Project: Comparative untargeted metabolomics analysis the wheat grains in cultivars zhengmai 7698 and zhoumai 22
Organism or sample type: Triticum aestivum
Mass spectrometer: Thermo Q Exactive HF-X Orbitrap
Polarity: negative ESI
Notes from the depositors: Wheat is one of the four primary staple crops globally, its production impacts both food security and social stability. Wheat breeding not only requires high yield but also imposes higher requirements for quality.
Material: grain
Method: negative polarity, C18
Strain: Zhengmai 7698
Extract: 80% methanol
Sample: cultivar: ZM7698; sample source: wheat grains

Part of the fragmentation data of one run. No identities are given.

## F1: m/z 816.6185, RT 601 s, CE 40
INTENSE, >33%	279.2327; 280.2414; 300.9844
MODERATE, 8-33%	101.0244; 108.8833; 369.9464; 377.0406; 409.7042; 423.4650; 710.1802

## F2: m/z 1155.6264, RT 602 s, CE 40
INTENSE, >33%	279.2330; 301.0169; 347.2257; 581.4655
MODERATE, 8-33%	112.9853; 249.2678; 300.9005; 300.9569; 309.6620; 366.3755; 412.8606; 415.2112; 627.7526; 649.4600; 668.0605; 712.5665; 717.4447

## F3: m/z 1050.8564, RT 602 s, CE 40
INTENSE, >33%	300.9759; 710.4684; 770.6278
MODERATE, 8-33%	73.9023; 279.2372; 396.8870; 404.7047

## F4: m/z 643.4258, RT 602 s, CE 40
INTENSE, >33%	643.4263
MODERATE, 8-33%	279.2337; 300.9655; 301.0096
FAINT, <8%	99.9247; 105.0699; 634.8174

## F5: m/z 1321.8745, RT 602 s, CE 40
INTENSE, >33%	279.2331; 300.9954; 347.2214; 581.4568
MODERATE, 8-33%	649.4387; 710.7528; 710.8929
FAINT, <8%	161.1075; 883.6879; 951.6719

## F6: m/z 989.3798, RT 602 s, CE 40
INTENSE, >33%	279.2367; 300.9786
MODERATE, 8-33%	77.9237; 347.2227; 669.1514; 710.4233

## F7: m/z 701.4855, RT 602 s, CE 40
INTENSE, >33%	214.0242
MODERATE, 8-33%	300.9888
FAINT, <8%	182.2193; 255.2345; 626.0613

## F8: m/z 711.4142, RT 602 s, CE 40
INTENSE, >33%	138.8918; 163.1178; 214.8299; 300.9705; 301.0244; 409.1916; 549.0141; 643.4336

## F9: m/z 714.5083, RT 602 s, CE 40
INTENSE, >33%	255.2328; 714.5086
MODERATE, 8-33%	78.9578; 152.9949
FAINT, <8%	96.9687; 255.2013; 279.2342; 300.9951; 458.2686

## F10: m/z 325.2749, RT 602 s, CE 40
INTENSE, >33%	255.2332; 279.2331; 325.2748
FAINT, <8%	57.0338; 101.0270; 183.0136; 193.0073; 228.9888; 264.9916; 279.2009; 300.9763; 301.0116; 304.9864; 307.2689

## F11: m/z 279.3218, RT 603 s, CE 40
INTENSE, >33%	279.2330
FAINT, <8%	279.1632; 279.1852; 279.2003

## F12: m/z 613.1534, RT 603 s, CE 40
INTENSE, >33%	174.9569; 300.9789; 409.1980
MODERATE, 8-33%	68.0211; 175.2230; 257.2961

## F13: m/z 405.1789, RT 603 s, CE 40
INTENSE, >33%	102.9559; 301.0055; 337.1925
MODERATE, 8-33%	159.0331; 190.7733; 232.1586; 240.9935; 279.2371; 300.9624; 324.9931; 385.0035

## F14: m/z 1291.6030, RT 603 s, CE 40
INTENSE, >33%	279.2333; 300.9921
MODERATE, 8-33%	98.8993; 289.3102; 301.0481; 347.2182; 365.0950; 427.7541; 649.4244; 713.8671; 751.9118; 1200.4871

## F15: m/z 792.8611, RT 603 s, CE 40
INTENSE, >33%	300.9992
MODERATE, 8-33%	66.0511; 67.0118; 217.2543; 265.8384; 278.7260; 332.6553; 629.7429; 696.7621; 766.7083

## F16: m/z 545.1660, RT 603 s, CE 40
INTENSE, >33%	174.9552; 217.2223; 409.1907
MODERATE, 8-33%	118.9659; 146.9601; 160.9776; 300.9736; 381.1979; 477.1813
FAINT, <8%	262.8890; 301.0065; 353.1677; 430.7954; 434.6527

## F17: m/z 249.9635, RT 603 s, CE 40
INTENSE, >33%	112.9846; 113.9879
FAINT, <8%	181.9769; 206.1863

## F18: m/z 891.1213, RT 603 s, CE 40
INTENSE, >33%	300.9790; 710.0308
MODERATE, 8-33%	244.8185; 645.6033

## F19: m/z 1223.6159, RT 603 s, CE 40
INTENSE, >33%	279.2333; 301.0020; 715.7869
MODERATE, 8-33%	112.9839; 158.8860; 237.8588; 300.9609; 307.6934; 347.2209; 471.8426; 527.0104; 581.4615; 616.4565; 647.0656; 717.4297
FAINT, <8%	96.0849

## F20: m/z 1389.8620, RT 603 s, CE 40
INTENSE, >33%	279.2326; 300.9888; 581.4525
MODERATE, 8-33%	320.6942; 323.9742; 347.2206; 512.3899; 539.6255; 560.3253; 840.3027; 996.6497

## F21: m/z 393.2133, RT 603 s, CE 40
INTENSE, >33%	365.2190; 393.2135
MODERATE, 8-33%	277.2206; 279.2329; 325.2787; 337.2248
FAINT, <8%	53.9566; 84.9594; 214.7559; 255.2351; 284.9995; 317.2013; 335.2125; 347.2115

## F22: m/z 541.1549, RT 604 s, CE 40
INTENSE, >33%	102.9557; 220.0421; 481.3148
MODERATE, 8-33%	112.9851; 170.9452; 255.2355; 256.2391; 279.2361; 337.1958; 338.8438
FAINT, <8%	164.8684

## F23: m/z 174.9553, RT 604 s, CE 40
INTENSE, >33%	146.9602
MODERATE, 8-33%	118.9652; 174.9553
FAINT, <8%	160.9759

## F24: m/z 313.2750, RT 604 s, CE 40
INTENSE, >33%	267.2697; 313.2749
MODERATE, 8-33%	91.0209
FAINT, <8%	57.0337; 74.9898; 82.0930; 91.9952; 93.0008; 159.0434; 176.9981; 190.9022; 225.8114; 241.2192; 244.9868; 252.9909; 264.9886; 271.2314; 272.9986; 297.0518; 300.9689; 301.0130

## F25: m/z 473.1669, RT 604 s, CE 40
INTENSE, >33%	102.9558; 300.9745; 337.1912
MODERATE, 8-33%	205.1602; 279.2354; 301.0166

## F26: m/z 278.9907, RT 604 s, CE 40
INTENSE, >33%	279.2330
FAINT, <8%	279.1429; 279.1833; 279.2007; 279.3109

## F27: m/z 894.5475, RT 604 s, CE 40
INTENSE, >33%	300.9948
MODERATE, 8-33%	112.9846; 174.9748; 453.9443

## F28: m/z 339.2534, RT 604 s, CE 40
INTENSE, >33%	183.0108; 279.2334; 295.2646; 339.2555
MODERATE, 8-33%	55.0066; 59.0130; 63.0295; 147.9256; 225.2258; 271.2311; 278.9866; 300.9825

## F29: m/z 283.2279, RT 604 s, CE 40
INTENSE, >33%	72.9226; 166.9943; 179.0133; 197.1701; 202.9949; 216.9912; 223.0036; 242.9872; 262.9934

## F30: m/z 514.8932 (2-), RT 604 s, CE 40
INTENSE, >33%	146.9601; 174.9555; 242.9436
MODERATE, 8-33%	213.6822; 216.5164; 300.9815; 310.9311
FAINT, <8%	93.0978; 165.8452; 179.5626; 213.6215; 213.6478; 213.7163; 213.7426; 213.7743; 216.4969; 216.5377; 216.5659; 247.2547; 279.2362; 357.1899; 495.0087

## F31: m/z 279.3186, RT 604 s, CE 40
INTENSE, >33%	279.2330
FAINT, <8%	279.1426; 279.1852; 279.2004

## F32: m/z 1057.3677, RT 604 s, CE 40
INTENSE, >33%	112.9854; 279.2353; 300.9756; 301.0166
MODERATE, 8-33%	112.1178; 347.2236

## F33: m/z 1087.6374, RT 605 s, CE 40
INTENSE, >33%	279.2330; 300.9734; 301.0157; 347.2253; 709.5410
MODERATE, 8-33%	112.9860; 232.9945; 242.7681; 363.9976; 393.9715; 581.4684; 664.1205; 944.5844

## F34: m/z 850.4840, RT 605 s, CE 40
INTENSE, >33%	300.9954
MODERATE, 8-33%	77.9364; 95.1148; 472.4421; 709.8907; 792.0215

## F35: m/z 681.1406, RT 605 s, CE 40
INTENSE, >33%	300.9967
MODERATE, 8-33%	91.0371; 300.1787; 300.9286; 408.6661

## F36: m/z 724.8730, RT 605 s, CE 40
INTENSE, >33%	215.9478; 215.9738; 300.9979
MODERATE, 8-33%	80.0470; 112.9853; 248.1259

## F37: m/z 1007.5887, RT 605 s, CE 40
INTENSE, >33%	214.1604; 214.1865; 221.1206; 1007.5959
MODERATE, 8-33%	83.0133; 115.9429; 149.0972; 205.1610; 300.9691; 301.0092; 332.1889; 333.1753; 789.8055
FAINT, <8%	69.9224; 100.0608

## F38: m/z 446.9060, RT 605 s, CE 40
INTENSE, >33%	146.9603; 174.9554; 242.9433
MODERATE, 8-33%	300.9681; 301.0114
FAINT, <8%	58.0150; 58.0467; 118.9665; 147.9104; 159.0481; 163.0780; 202.7868; 208.9781; 225.0085; 294.3420; 310.9350

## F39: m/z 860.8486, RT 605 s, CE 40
INTENSE, >33%	213.8079; 213.8340; 301.0031
MODERATE, 8-33%	78.9586; 159.0238; 214.2574; 244.8922; 264.1059; 279.2360; 281.2525; 282.2556; 433.1597; 452.4316; 582.6463; 771.5811

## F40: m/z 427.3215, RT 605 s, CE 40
INTENSE, >33%	112.9845; 222.9609; 300.9780
MODERATE, 8-33%	85.0290; 86.9861; 98.9558; 154.9749; 290.9532; 326.9927; 355.3074; 409.3141

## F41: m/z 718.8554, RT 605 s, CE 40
INTENSE, >33%	152.9969; 255.2340; 279.2349; 280.2387; 300.9479; 301.0059; 347.2231; 348.2290; 501.4680; 582.4681; 635.8831
MODERATE, 8-33%	99.0452; 163.1813; 220.9655; 512.8997

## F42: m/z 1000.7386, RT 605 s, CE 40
INTENSE, >33%	279.2330; 1000.7383
MODERATE, 8-33%	78.9579; 214.0909; 214.1169; 300.9984
FAINT, <8%	169.0590; 267.1269; 408.7544; 917.1175

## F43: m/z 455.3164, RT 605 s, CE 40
INTENSE, >33%	112.9844; 300.9751; 455.3230
MODERATE, 8-33%	109.0650; 114.9902; 179.0368; 248.9638; 250.9682; 301.0165; 301.2563; 411.3342
FAINT, <8%	85.0131; 99.9770; 126.0202; 180.9758; 182.9791

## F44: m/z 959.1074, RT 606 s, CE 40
INTENSE, >33%	301.0026; 710.4156
MODERATE, 8-33%	313.1961; 328.8210; 556.2932; 907.3524

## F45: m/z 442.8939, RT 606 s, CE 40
INTENSE, >33%	102.9557; 151.0754; 238.9315; 398.3147
MODERATE, 8-33%	109.0653; 112.9846; 136.0532; 152.0812; 165.0566; 170.9451; 178.0634; 179.0717; 300.9913; 306.9230; 383.2992; 399.3240
FAINT, <8%	74.0680; 107.0502; 108.0525; 137.0598; 177.0570; 180.0761; 214.2607; 250.2763; 343.3070

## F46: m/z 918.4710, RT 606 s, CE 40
INTENSE, >33%	216.1887
MODERATE, 8-33%	102.1327; 300.9709; 301.0060; 525.1845

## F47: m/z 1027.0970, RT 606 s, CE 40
INTENSE, >33%	300.9921
MODERATE, 8-33%	176.8436; 300.9244; 301.0476; 420.0962; 463.1798; 661.4234; 711.0415

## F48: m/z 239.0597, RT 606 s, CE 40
INTENSE, >33%	102.9557; 223.0281
FAINT, <8%	74.9896; 91.0210; 112.9856; 149.0103; 178.9944; 190.9940; 222.9930; 239.0621

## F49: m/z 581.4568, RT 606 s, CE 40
INTENSE, >33%	279.2328; 581.4548
MODERATE, 8-33%	104.9535; 112.9855; 240.9303; 297.2938; 300.9714; 301.0150; 308.9193; 535.5189
FAINT, <8%	52.9494; 127.9597; 138.1281; 268.0045; 268.0418; 286.8595; 311.8038

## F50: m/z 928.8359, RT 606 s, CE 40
INTENSE, >33%	300.9725; 301.0157
MODERATE, 8-33%	77.1096; 135.1601; 152.8347; 190.7739; 250.8735; 695.3187

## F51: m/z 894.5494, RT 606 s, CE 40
INTENSE, >33%	112.9854; 300.9670; 301.0083; 710.6013
MODERATE, 8-33%	89.0051; 198.0669; 232.7705; 256.2185; 313.7001; 839.0281
